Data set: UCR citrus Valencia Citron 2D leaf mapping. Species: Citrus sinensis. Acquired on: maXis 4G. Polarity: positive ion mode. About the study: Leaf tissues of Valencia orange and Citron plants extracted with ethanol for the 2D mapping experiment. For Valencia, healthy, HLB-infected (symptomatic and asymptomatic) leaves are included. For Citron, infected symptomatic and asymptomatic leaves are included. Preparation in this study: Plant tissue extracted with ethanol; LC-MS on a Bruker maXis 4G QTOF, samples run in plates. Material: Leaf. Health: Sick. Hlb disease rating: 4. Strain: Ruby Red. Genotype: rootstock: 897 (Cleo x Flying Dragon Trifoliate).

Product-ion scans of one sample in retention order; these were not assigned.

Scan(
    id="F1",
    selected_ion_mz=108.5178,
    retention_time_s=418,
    peak_list=[(87.0059,42),(90.0031,17),(94.0208,22),(96.0099,100),(99.0140,21)]
)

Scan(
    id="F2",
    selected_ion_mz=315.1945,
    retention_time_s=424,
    peak_list=[(105.0306,18),(145.1012,9),(149.0600,100),(149.1116,11),(173.0702,8),(176.9387,12),(199.0345,17),(216.0765,7),(220.9003,9),(225.0439,10),(231.9664,7),(241.2211,8),(244.9050,7),(251.9025,8),(255.0996,5),(285.9380,13),(286.9330,7),(303.0821,8),(313.3662,5),(315.1898,61)]
)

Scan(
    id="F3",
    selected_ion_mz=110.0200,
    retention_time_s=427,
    peak_list=[(87.0040,100),(96.0094,68),(98.0165,14),(99.0134,16),(99.9478,14),(108.0179,11)]
)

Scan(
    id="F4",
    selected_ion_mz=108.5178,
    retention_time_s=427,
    peak_list=[(87.0033,100),(96.0046,35),(97.0124,49),(99.9459,47)]
)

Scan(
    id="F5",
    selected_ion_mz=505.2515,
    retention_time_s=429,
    peak_list=[(109.0875,6),(111.1166,5),(123.1177,8),(176.9944,9),(195.0027,96),(198.9265,7),(206.9519,4),(222.8857,4),(244.0354,4),(280.0620,6),(299.0908,5),(301.9731,6),(311.2600,29),(312.2666,17),(337.0929,6),(347.2032,13),(352.8579,5),(357.1286,4),(359.2109,5),(374.8211,7),(388.8743,4),(420.8642,4),(422.9810,5),(432.7780,6),(448.8573,8),(468.1253,8),(503.2693,7),(505.2478,100)]
)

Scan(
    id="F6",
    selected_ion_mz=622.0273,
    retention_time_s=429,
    peak_list=[(123.1163,5),(185.1902,5),(225.9285,5),(228.9301,4),(229.9140,5),(241.1481,6),(247.9364,4),(258.8996,4),(270.8384,4),(287.9362,4),(309.9537,4),(351.9471,5),(352.0522,4),(357.1465,4),(393.9666,14),(413.9772,6),(429.1532,4),(475.1188,3),(475.9778,4),(478.0118,5),(487.0710,5),(487.1781,4),(540.0065,8),(552.9350,5),(579.1870,5),(619.2894,4),(619.3658,6),(622.0245,100)]
)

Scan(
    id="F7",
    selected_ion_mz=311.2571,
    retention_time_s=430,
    peak_list=[(82.0275,9),(85.1049,10),(97.1037,28),(98.1042,7),(99.0871,13),(121.1014,11),(131.9910,7),(135.1136,13),(140.1140,13),(157.1255,15),(233.9120,10),(234.9137,13),(248.9079,18),(248.9353,7),(254.8772,7),(269.0635,5),(271.0893,10),(287.0529,8),(289.9266,6),(293.2081,13),(297.8018,15),(304.9360,8),(309.1801,8),(311.2556,100)]
)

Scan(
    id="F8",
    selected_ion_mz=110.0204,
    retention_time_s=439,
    peak_list=[(87.0040,92),(89.0107,16),(95.0130,9),(96.0098,100),(97.0123,16),(98.0165,11),(98.9921,9)]
)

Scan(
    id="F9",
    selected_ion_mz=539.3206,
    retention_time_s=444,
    peak_list=[(83.0192,11),(85.0287,9),(182.0736,9),(203.1082,10),(210.0507,8),(226.9795,15),(230.0827,15),(235.8718,9),(265.2261,13),(320.1252,9),(339.2863,10),(348.9889,9),(350.8921,9),(369.1612,12),(401.1131,23),(436.9171,9),(446.8642,9),(457.1958,11),(457.3333,10),(470.0138,13),(500.1350,9),(503.8047,11),(504.1031,11),(507.4940,34),(509.9999,12),(510.4884,11),(517.5822,13),(539.3240,100)]
)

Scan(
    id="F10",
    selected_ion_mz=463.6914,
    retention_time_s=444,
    peak_list=[(84.0438,12),(98.0593,13),(130.0491,40),(131.0469,12),(177.0314,27),(201.0534,31),(219.8016,10),(230.0978,12),(265.1310,10),(285.0992,11),(286.1011,12),(292.1033,10),(297.8951,12),(313.2735,15),(335.2563,51),(336.2614,17),(337.2682,14),(348.6626,9),(359.1405,9),(372.8752,10),(383.1850,16),(403.1734,10),(410.1640,11),(426.1786,12),(426.6798,10),(459.2159,20),(460.2265,12),(463.6947,100)]
)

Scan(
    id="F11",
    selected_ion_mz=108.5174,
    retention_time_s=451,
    peak_list=[(87.0053,47),(96.0103,100),(98.0023,31),(99.0063,25),(105.0142,23)]
)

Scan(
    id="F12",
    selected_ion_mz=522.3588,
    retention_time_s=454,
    peak_list=[(81.0686,8),(104.1056,11),(119.0857,19),(124.0860,8),(184.0748,76),(188.1513,7),(189.1155,18),(233.0376,12),(243.0914,11),(261.0336,8),(329.9756,11),(356.0394,8),(364.1493,8),(365.7387,10),(367.1586,7),(384.9784,8),(427.5095,9),(442.4843,10),(444.8511,11),(446.1725,9),(449.7660,8),(455.1032,8),(462.4556,7),(485.1953,8),(498.9991,8),(507.5026,16),(508.0034,11),(522.3595,100)]
)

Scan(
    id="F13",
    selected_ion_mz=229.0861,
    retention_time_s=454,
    peak_list=[(97.9690,4),(129.0525,5),(145.9363,5),(152.0601,5),(165.0688,9),(169.9681,10),(170.0599,2),(171.0456,7),(175.0420,11),(181.8913,6),(181.9322,5),(183.0749,5),(184.8941,4),(186.0610,5),(186.9541,15),(187.0416,5),(187.0810,5),(187.1102,7),(189.0172,5),(190.0603,7),(199.0394,3),(204.9653,10),(205.0129,5),(213.0518,7),(214.0576,11),(216.1104,6),(229.0877,100)]
)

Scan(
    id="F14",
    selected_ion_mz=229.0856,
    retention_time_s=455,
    peak_list=[(88.9696,2),(114.9715,3),(125.9591,4),(131.0500,4),(148.9782,4),(159.0433,2),(164.0115,4),(173.0943,3),(174.9033,4),(175.0384,12),(181.0630,3),(181.9227,4),(181.9521,5),(186.0687,4),(186.9600,4),(187.0465,5),(187.0777,5),(188.0502,2),(202.0635,2),(204.9542,5),(207.0555,3),(213.0519,12),(214.0592,8),(216.0735,5),(229.0880,100)]
)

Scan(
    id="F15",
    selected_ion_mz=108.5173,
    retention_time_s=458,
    peak_list=[(87.0044,77),(89.0070,17),(95.0092,20),(96.0101,100),(98.0149,71),(98.9725,8)]
)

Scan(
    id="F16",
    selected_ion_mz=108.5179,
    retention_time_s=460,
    peak_list=[(87.0061,100),(96.0096,93),(98.0150,39)]
)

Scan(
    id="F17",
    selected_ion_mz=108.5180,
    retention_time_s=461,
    peak_list=[(78.0066,74),(87.0020,74),(95.0108,56),(96.0102,100),(97.0112,57),(105.0154,57)]
)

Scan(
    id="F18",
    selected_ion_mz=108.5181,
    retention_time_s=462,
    peak_list=[(86.5047,6),(87.0062,11),(89.4001,5),(89.5044,6),(96.0091,28),(96.5117,5),(97.5154,14),(98.5117,100)]
)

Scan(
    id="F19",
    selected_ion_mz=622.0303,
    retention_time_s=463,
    peak_list=[(206.9703,6),(232.9098,4),(232.9792,5),(243.0880,3),(243.9498,4),(245.9364,5),(284.9994,4),(287.9544,5),(292.9232,3),(293.0674,4),(304.8895,8),(329.9655,4),(331.9520,6),(393.9626,4),(413.9755,9),(425.6658,4),(457.9757,4),(477.9907,6),(478.7280,3),(496.0085,5),(503.8768,4),(540.0179,4),(549.5883,4),(572.9587,4),(600.7920,4),(605.8433,5),(619.3779,5),(622.0321,100)]
)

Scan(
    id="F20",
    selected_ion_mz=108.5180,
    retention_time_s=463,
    peak_list=[(87.0043,100),(95.0127,37),(96.0102,64),(97.0082,28),(98.0132,28),(99.0047,26),(105.0154,30)]
)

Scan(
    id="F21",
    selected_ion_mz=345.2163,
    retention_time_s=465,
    peak_list=[(95.0161,8),(105.0325,12),(120.9645,24),(137.1368,10),(172.1295,6),(203.0325,8),(215.0793,5),(222.9670,6),(229.9497,7),(233.0949,28),(297.1672,10),(300.8896,7),(304.8948,8),(314.0772,9),(314.1106,12),(329.1895,6),(342.9055,8),(343.1889,5),(345.2192,100)]
)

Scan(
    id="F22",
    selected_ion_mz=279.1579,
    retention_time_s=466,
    peak_list=[(116.9982,7),(121.0986,8),(137.1314,8),(144.0793,5),(149.0229,100),(150.0302,7),(150.0951,6),(167.0401,10),(179.1788,8),(182.9603,9),(184.9640,7),(192.1305,6),(203.9396,6),(205.0822,11),(208.9426,6),(221.1139,8),(223.1002,10),(236.9477,8),(245.1965,9),(248.1282,5),(252.2399,5),(254.9520,4),(255.9674,9),(268.9339,5),(274.9196,6)]
)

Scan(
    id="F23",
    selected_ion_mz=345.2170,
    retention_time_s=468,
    peak_list=[(84.0807,10),(116.9960,4),(118.1201,8),(120.9677,59),(138.9761,11),(163.0759,21),(189.0197,4),(191.0815,6),(193.9386,5),(194.9570,3),(197.0539,3),(211.9491,16),(212.2172,4),(233.0924,52),(234.0906,9),(238.1800,6),(251.0835,8),(251.1007,9),(279.1933,5),(314.9970,6),(323.0680,6),(327.1951,4),(343.2247,4),(345.2144,100)]
)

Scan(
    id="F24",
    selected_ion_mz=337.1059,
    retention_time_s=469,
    peak_list=[(98.9857,22),(113.1349,4),(116.9988,4),(195.1332,5),(203.0760,4),(208.0927,3),(209.0271,5),(250.0594,3),(303.0990,5),(318.9055,3),(319.2861,5),(323.8666,6),(337.1037,100)]
)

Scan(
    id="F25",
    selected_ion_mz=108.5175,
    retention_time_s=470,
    peak_list=[(77.9997,9),(86.0092,5),(87.0044,100),(95.0090,6),(96.0096,68),(98.0107,5),(98.0555,4),(104.0003,8),(104.0338,6),(105.0149,7)]
)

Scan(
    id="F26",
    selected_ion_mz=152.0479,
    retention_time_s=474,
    peak_list=[(98.9846,7),(112.0852,17),(130.0192,8),(146.0380,13),(146.9764,11),(152.0461,100)]
)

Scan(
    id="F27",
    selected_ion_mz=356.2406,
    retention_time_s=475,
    peak_list=[(119.0849,6),(120.0854,3),(147.0759,6),(149.0548,9),(177.0902,100),(178.0988,16),(179.0942,6),(187.1187,7),(198.9016,4),(213.0564,5),(222.0506,4),(225.1803,6),(229.0780,6),(250.0746,5),(268.8753,9),(281.8923,6),(290.9576,7),(313.2917,6),(333.8178,5),(349.0514,6),(352.9533,4),(353.9735,11)]
)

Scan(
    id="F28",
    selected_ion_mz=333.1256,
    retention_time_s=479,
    peak_list=[(89.0598,4),(91.0338,3),(92.0583,5),(95.0869,3),(105.0452,4),(135.1153,5),(149.0609,40),(150.0607,4),(163.0044,7),(163.0386,100),(163.1647,4),(164.0460,4),(183.0329,4),(204.8849,3),(221.0699,6),(226.8595,3),(226.9889,3),(240.2549,3),(272.8866,5),(284.9549,3),(290.8503,4),(293.1542,5),(303.0867,5),(308.8522,3),(309.0233,4),(315.1140,4),(331.2274,4),(333.1288,16)]
)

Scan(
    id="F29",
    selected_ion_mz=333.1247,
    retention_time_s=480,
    peak_list=[(115.0331,6),(119.0588,5),(135.1210,9),(149.0591,48),(150.0659,14),(151.1172,11),(163.0142,8),(163.0385,100),(164.0418,15),(170.9586,4),(171.0084,6),(180.0375,5),(201.0505,4),(220.0516,5),(231.1069,5),(240.2709,21),(257.0342,5),(259.1538,4),(262.9247,7),(284.9222,5),(287.9799,6),(289.0279,7),(293.2450,9),(299.0315,6),(310.9347,5),(313.0317,9),(315.1403,10),(331.3109,12)]
)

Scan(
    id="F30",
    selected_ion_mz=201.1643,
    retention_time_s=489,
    peak_list=[(114.9783,14),(115.9839,13),(133.9649,8),(135.9428,12),(135.9619,9),(145.1061,13),(147.0479,13),(147.1194,20),(153.9604,7),(158.9603,14),(159.1141,8),(160.1209,8),(160.9481,8),(172.1187,7),(176.9497,5),(176.9728,28),(177.9620,11),(196.9427,11),(201.1623,100)]
)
